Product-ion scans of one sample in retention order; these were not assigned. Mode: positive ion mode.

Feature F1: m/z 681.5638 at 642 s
277.824  43, 337.105  612, 365.135  999, 365.733  43, 366.137  311, 496.262  39, 540.039  39, 587.389  41
663.451  114, 664.458  53, 678.415  203, 679.469  102, 679.536  58, 681.566  463

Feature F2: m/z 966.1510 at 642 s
87.044  144, 157.125  208, 293.208  116, 309.131  124, 337.097  147, 559.518  127, 914.139  118, 942.661  142
943.157  211, 943.649  130, 963.161  289, 963.685  716, 964.211  127, 966.156  999

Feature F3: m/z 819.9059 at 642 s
87.046  482, 233.179  347, 365.135  404, 414.279  361, 591.367  432, 749.609  354, 802.881  709, 815.573  489
816.059  999, 816.557  886, 816.640  397, 817.216  709, 818.221  545, 819.895  829

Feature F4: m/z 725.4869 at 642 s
87.044  210, 117.092  64, 200.125  58, 233.174  43, 258.165  52, 287.185  64, 685.439  248, 686.436  117
706.486  87, 706.819  88, 723.174  187, 723.502  198, 723.832  180, 725.491  999

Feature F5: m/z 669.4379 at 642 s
226.952  158, 229.139  202, 312.299  187, 365.134  238, 619.399  146, 666.198  164, 666.773  232, 666.962  146
667.101  494, 667.454  999, 667.516  360, 667.548  467, 667.798  211, 669.437  464

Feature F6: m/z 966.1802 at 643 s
87.041  286, 157.124  394, 315.200  267, 365.134  312, 918.639  267, 921.606  388, 942.654  439, 943.663  293
944.169  299, 951.331  248, 962.676  261, 963.182  388, 963.690  999, 964.172  795

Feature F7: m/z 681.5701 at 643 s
303.173  31, 307.935  31, 337.107  449, 338.105  37, 365.093  53, 365.137  999, 365.993  34, 366.140  258
406.354  32, 663.458  87, 678.402  149, 679.432  89, 679.461  104, 681.561  379

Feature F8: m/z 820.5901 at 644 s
87.044  534, 117.090  594, 149.092  387, 175.134  422, 226.953  448, 235.164  456, 484.683  465, 685.436  456
775.936  370, 803.217  405, 803.562  500, 816.615  474, 817.603  439, 818.581  999

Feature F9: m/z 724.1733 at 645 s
87.044  707, 99.081  242, 117.090  274, 186.127  232, 233.174  237, 285.860  244, 316.207  229, 685.431  999
686.445  644, 718.170  269, 721.501  662, 721.837  300, 722.515  247, 724.174  614

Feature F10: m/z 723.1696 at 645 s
87.046  224, 117.089  190, 247.835  185, 283.265  343, 302.209  192, 305.877  185, 325.220  190, 679.466  280
685.438  999, 686.434  282, 720.447  182, 720.495  236, 721.518  231, 723.166  579

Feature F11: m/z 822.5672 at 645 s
233.183  160, 429.286  192, 803.224  175, 803.555  204, 818.583  160, 818.926  189, 819.608  172, 819.900  172
820.163  165, 820.235  256, 820.564  575, 820.912  560, 821.049  237, 822.563  999

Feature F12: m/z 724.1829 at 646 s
81.030  296, 87.045  567, 99.082  318, 117.092  442, 203.130  181, 267.177  305, 389.252  176, 467.817  220
503.323  190, 685.439  999, 686.442  689, 719.486  259, 721.504  239, 724.182  601

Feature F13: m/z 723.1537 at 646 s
87.043  411, 117.092  401, 175.133  215, 215.146  274, 283.264  335, 325.229  203, 496.323  222, 525.851  177
563.373  236, 685.445  999, 686.433  295, 718.850  187, 721.489  222, 721.520  224

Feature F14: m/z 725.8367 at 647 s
87.044  77, 117.091  31, 215.148  28, 233.174  24, 325.218  26, 621.410  26, 685.444  125, 686.445  87
706.150  23, 723.169  107, 723.495  105, 723.841  127, 724.180  109, 725.834  999

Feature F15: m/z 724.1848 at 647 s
87.044  629, 117.091  452, 186.126  315, 233.172  299, 267.177  172, 325.897  165, 447.294  191, 496.331  210
603.410  182, 685.438  999, 686.439  428, 687.441  241, 722.521  263, 724.182  800

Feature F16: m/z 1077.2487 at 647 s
81.031  59, 87.046  128, 226.948  56, 1047.729  49, 1052.731  51, 1053.198  52, 1073.259  119, 1073.748  185
1074.249  189, 1074.782  121, 1075.242  55, 1075.279  59, 1075.726  911, 1077.249  999

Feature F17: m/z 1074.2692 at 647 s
87.044  999, 117.091  256, 563.365  222, 621.417  251, 795.557  256, 1028.566  246, 1052.711  323, 1053.238  593
1053.719  521, 1054.228  328, 1070.778  352, 1071.777  304, 1072.254  236, 1074.267  907

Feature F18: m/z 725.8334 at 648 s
87.044  33, 117.092  26, 175.135  32, 186.124  34, 286.858  25, 325.216  29, 389.253  22, 685.438  70
686.438  46, 723.162  48, 723.492  76, 723.843  99, 724.181  109, 725.832  999

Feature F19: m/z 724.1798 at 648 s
81.031  220, 87.042  240, 117.090  378, 186.126  270, 215.144  208, 305.870  181, 438.284  281, 467.313  202
525.355  245, 685.433  999, 686.434  496, 701.010  184, 721.516  193, 724.182  589

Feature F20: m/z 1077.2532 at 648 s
87.044  78, 99.080  50, 371.237  30, 1048.214  34, 1052.731  52, 1053.741  50, 1073.250  80, 1073.751  119
1074.250  131, 1074.760  93, 1075.276  44, 1075.654  38, 1075.728  620, 1077.249  999

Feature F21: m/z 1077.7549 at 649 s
87.045  66, 795.532  52, 853.571  63, 1052.732  62, 1053.250  58, 1073.751  123, 1074.269  272, 1074.365  44
1074.767  187, 1074.977  45, 1075.270  141, 1075.727  673, 1076.234  733, 1077.751  999

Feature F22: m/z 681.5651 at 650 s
226.948  33, 259.057  30, 337.103  500, 338.110  134, 365.137  999, 366.143  255, 367.145  52, 611.396  32
615.591  41, 663.458  52, 678.411  107, 678.477  33, 679.425  47, 681.567  589

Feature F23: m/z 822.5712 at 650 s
87.045  79, 99.080  57, 226.952  69, 305.868  52, 496.330  67, 616.583  55, 803.215  99, 819.105  80
819.906  190, 820.230  91, 820.582  261, 820.916  221, 821.062  70, 822.565  999

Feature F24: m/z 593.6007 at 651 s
142.936  74, 158.966  77, 226.951  62, 309.333  175, 310.312  999, 311.312  203, 327.336  217, 328.343  82
426.947  47, 590.389  62, 591.349  46, 591.390  53, 591.425  63, 593.594  735

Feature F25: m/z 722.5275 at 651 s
87.044  510, 117.090  798, 215.146  700, 233.178  559, 267.179  413, 331.215  413, 351.223  389, 389.252  423
438.291  413, 447.295  569, 467.316  736, 496.327  479, 679.454  440, 685.441  999

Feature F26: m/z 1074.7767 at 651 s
87.044  343, 101.093  204, 505.332  198, 737.503  316, 795.534  190, 853.583  182, 911.632  214, 1053.221  155
1053.709  171, 1071.798  158, 1072.297  204, 1073.223  187, 1073.269  228, 1074.771  999

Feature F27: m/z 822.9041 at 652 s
87.043  97, 363.925  95, 409.273  93, 554.374  94, 615.581  171, 616.578  107, 686.443  91, 819.907  90
820.239  193, 820.570  224, 820.932  207, 821.072  151, 821.257  237, 822.904  999

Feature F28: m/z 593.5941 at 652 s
175.134  37, 278.970  56, 282.284  36, 309.331  224, 310.311  999, 311.314  198, 312.342  34, 327.336  216
338.346  42, 590.428  54, 590.732  43, 591.421  71, 592.023  38, 593.602  642

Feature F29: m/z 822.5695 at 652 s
87.042  105, 117.088  91, 203.126  79, 229.150  80, 283.261  65, 525.358  88, 615.586  215, 785.831  62
815.663  60, 820.239  123, 820.566  448, 820.911  215, 821.056  70, 822.566  999

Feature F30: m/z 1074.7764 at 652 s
117.090  332, 505.335  247, 563.378  197, 621.406  175, 679.471  285, 737.509  254, 795.542  210, 853.610  216
854.588  244, 911.633  179, 1052.719  247, 1071.794  191, 1073.248  548, 1074.765  999

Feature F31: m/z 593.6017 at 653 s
226.948  91, 298.987  36, 308.232  39, 309.325  198, 310.251  58, 310.310  999, 311.317  200, 327.337  164
328.341  82, 524.978  33, 525.260  34, 590.733  53, 592.016  33, 593.599  889

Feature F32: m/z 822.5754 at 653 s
81.030  84, 200.123  48, 438.300  48, 467.309  57, 615.582  101, 616.583  54, 685.423  51, 818.586  77
818.911  95, 819.882  70, 820.566  235, 820.907  177, 821.072  106, 822.571  999

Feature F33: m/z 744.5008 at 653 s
81.032  138, 87.045  172, 553.393  85, 676.588  121, 713.874  102, 724.003  92, 725.500  341, 725.837  635
726.162  171, 726.828  90, 741.984  104, 742.517  307, 742.846  125, 744.497  999

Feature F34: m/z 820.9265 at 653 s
115.074  191, 157.120  183, 226.952  254, 325.224  325, 525.355  196, 615.586  595, 616.603  266, 737.505  179
779.515  191, 816.560  233, 817.229  200, 817.521  208, 818.513  175, 820.915  999

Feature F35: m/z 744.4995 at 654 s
87.043  181, 226.955  98, 362.933  91, 365.141  97, 615.576  116, 683.440  91, 725.498  170, 725.839  559
726.171  351, 726.500  228, 741.499  123, 742.518  232, 742.840  204, 744.500  999

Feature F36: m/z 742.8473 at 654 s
87.044  472, 107.090  182, 175.136  344, 233.172  300, 481.300  207, 616.593  231, 710.811  241, 725.494  502
725.824  586, 739.467  212, 739.814  325, 740.550  192, 740.869  271, 742.853  999

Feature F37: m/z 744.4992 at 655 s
81.034  142, 87.043  176, 200.124  156, 258.160  140, 725.498  377, 725.833  471, 726.259  107, 726.502  316
741.192  127, 741.507  156, 742.516  311, 742.572  156, 742.849  377, 744.500  999

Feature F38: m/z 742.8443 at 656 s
81.032  414, 87.047  323, 99.082  252, 200.121  282, 257.159  560, 344.230  288, 416.275  252, 676.631  298
725.492  550, 725.842  373, 726.160  267, 738.778  257, 739.591  267, 742.842  999

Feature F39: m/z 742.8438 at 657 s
81.032  163, 87.044  413, 99.079  116, 108.955  103, 157.127  111, 175.130  124, 200.119  266, 206.146  116
327.222  137, 407.297  108, 725.505  294, 725.824  219, 740.608  147, 742.851  999

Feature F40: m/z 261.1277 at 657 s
80.949  99, 90.978  112, 105.074  79, 107.971  38, 123.080  33, 217.902  38, 221.010  36, 259.173  45
259.283  56, 261.125  999

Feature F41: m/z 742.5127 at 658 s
87.046  530, 117.090  439, 163.000  331, 229.144  716, 721.176  313, 725.500  584, 725.568  307, 725.829  349
738.751  337, 739.008  391, 739.620  319, 740.008  379, 740.491  379, 742.506  999

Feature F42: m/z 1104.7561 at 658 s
87.046  61, 117.088  44, 200.124  42, 226.952  49, 337.104  60, 338.115  49, 969.708  51, 1059.239  61
1077.234  56, 1090.183  44, 1100.781  55, 1102.271  138, 1102.777  341, 1104.758  999

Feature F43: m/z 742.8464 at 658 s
87.045  568, 175.137  185, 200.119  222, 229.140  260, 287.186  216, 337.105  188, 725.497  588, 725.830  452
726.168  202, 739.469  216, 739.603  349, 740.856  277, 741.188  233, 742.850  999

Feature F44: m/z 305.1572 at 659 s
113.048  31, 126.976  33, 136.027  29, 147.070  35, 212.247  29, 261.163  26, 303.147  94, 303.187  46
303.216  41, 305.157  999

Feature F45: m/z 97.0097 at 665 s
85.005  97, 87.003  326, 88.005  268, 94.977  81, 97.010  999

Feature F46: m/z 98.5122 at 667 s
77.999  87, 86.004  71, 87.005  999, 87.047  49, 87.076  71, 87.123  47, 88.941  46, 89.962  42
90.948  172, 96.009  949, 97.010  669

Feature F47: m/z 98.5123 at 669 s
74.935  34, 78.998  44, 80.974  39, 87.005  959, 88.007  63, 90.950  128, 94.995  44, 95.010  44
96.009  999, 97.009  193

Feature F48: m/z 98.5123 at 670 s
77.987  39, 77.999  51, 79.023  37, 80.973  132, 82.996  43, 86.007  125, 87.005  999, 88.950  28
89.964  73, 95.010  71, 96.010  939, 96.953  51, 97.008  121

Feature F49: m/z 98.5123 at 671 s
77.998  43, 80.974  34, 86.008  42, 87.004  999, 88.005  116, 96.009  870, 96.054  52, 97.010  181

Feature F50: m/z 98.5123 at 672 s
74.952  23, 77.003  25, 77.999  44, 83.001  24, 86.007  37, 87.004  681, 88.005  28, 90.948  25
95.010  76, 95.986  28, 96.009  999, 97.009  131

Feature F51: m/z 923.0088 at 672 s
229.921  59, 245.941  53, 247.932  134, 321.931  95, 433.939  52, 453.947  77, 454.936  57, 545.957  68
565.967  175, 677.981  394, 678.976  76, 789.989  541, 790.991  55, 923.012  999

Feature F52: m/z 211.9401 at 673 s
105.034  356, 125.992  55, 131.930  68, 144.005  83, 149.060  999, 150.060  100, 151.037  62, 168.011  66
170.913  112, 188.924  146, 193.933  194, 195.121  172, 205.938  68, 211.939  625

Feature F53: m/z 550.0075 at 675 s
74.931  72, 115.961  208, 133.969  177, 151.983  174, 422.834  76, 448.757  72, 512.756  89, 525.998  144
526.996  999, 527.492  442, 527.993  163, 528.984  76, 537.000  119, 538.508  170

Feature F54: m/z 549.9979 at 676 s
115.961  92, 133.969  173, 247.933  78, 454.956  67, 484.813  89, 499.758  108, 525.987  74, 526.498  87
526.992  999, 527.497  325, 527.988  105, 528.493  111, 536.999  115, 545.958  69

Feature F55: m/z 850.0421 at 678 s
175.986  74, 247.986  64, 451.955  64, 543.964  85, 563.970  90, 635.963  76, 641.631  78, 676.982  64
680.096  71, 735.168  81, 808.006  999, 808.128  71, 809.000  190, 850.054  382

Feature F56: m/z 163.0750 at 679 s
102.055  63, 105.033  206, 106.035  51, 113.964  60, 117.959  73, 117.981  39, 125.965  65, 131.969  56
132.943  58, 134.029  73, 134.971  90, 135.947  58, 163.073  999

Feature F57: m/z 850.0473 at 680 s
245.941  215, 285.026  77, 299.925  95, 621.661  84, 654.141  77, 672.821  86, 676.010  88, 695.993  88
698.347  77, 770.385  75, 782.634  81, 808.004  999, 809.011  118, 850.059  251

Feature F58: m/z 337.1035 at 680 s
98.983  88, 250.879  68, 270.841  20, 270.895  19, 279.900  19, 285.898  19, 296.365  25, 306.850  17
312.834  31, 322.832  29, 330.779  18, 330.850  180, 332.841  26, 337.104  999

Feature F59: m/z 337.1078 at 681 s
98.985  66, 134.994  10, 250.877  16, 268.895  12, 289.872  15, 295.873  14, 310.887  18, 311.061  19
312.840  17, 314.868  24, 315.347  10, 330.848  129, 332.853  11, 337.104  999

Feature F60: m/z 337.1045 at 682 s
98.983  36, 232.866  15, 242.867  14, 250.876  39, 268.891  24, 285.893  15, 286.916  14, 303.377  16
311.061  21, 312.837  52, 320.903  14, 330.845  158, 332.845  22, 337.105  999

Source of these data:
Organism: Homo sapiens
Acquired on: maXis
Study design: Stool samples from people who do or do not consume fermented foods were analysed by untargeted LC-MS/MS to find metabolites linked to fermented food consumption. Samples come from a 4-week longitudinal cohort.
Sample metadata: material: feces
Title: Danone fermentation study
Keywords: fecal, fermentation, fermented foods
